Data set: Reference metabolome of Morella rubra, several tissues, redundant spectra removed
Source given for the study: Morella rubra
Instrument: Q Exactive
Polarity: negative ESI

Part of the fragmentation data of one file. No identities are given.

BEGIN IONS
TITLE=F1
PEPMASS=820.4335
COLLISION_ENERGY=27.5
61.9870 100
END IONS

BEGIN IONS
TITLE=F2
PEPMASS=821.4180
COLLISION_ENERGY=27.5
59.0125 25
71.0125 24
89.0232 20
101.0231 16
183.1383 67
209.1175 12
211.1335 41
213.1493 51
397.1348 17
821.4172 100
END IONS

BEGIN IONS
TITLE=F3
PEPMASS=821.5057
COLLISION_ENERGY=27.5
61.9870 31
111.0804 8
195.1387 8
197.1176 44
211.1335 7
253.0926 27
291.1966 14
293.2122 100
294.2156 8
309.2070 57
END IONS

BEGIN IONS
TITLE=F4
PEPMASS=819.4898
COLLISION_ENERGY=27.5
61.9870 15
71.0124 7
80.9638 25
94.9796 7
111.0803 12
197.1175 35
253.0926 13
291.1964 100
292.1995 9
309.2068 40
END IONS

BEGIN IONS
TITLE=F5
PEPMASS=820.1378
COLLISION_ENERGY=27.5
151.0027 20
178.9979 28
230.0088 35
271.0248 24
287.0195 13
316.0222 97
317.0279 20
356.0406 83
463.0880 100
464.0892 12
END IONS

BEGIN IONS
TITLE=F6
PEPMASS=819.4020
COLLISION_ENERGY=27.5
59.0125 30
61.9869 12
71.0125 27
89.0232 21
101.0232 19
183.1383 69
209.1178 26
211.1333 90
397.1349 16
819.4003 100
END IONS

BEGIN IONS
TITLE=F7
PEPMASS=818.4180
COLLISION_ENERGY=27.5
61.9870 100
END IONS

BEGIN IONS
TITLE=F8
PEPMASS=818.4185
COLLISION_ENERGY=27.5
61.9870 100
END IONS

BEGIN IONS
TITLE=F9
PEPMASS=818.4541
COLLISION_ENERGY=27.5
61.9870 100
END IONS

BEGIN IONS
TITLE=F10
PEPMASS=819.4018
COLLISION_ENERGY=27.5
59.0125 19
71.0125 15
89.0231 15
101.0232 11
113.0232 7
209.1176 100
211.1332 89
227.1283 15
397.1346 40
415.1455 11
END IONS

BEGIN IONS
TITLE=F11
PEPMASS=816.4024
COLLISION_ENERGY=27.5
61.9870 100
169.0135 2
END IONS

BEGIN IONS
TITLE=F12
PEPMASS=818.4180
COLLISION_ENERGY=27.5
61.9870 100
END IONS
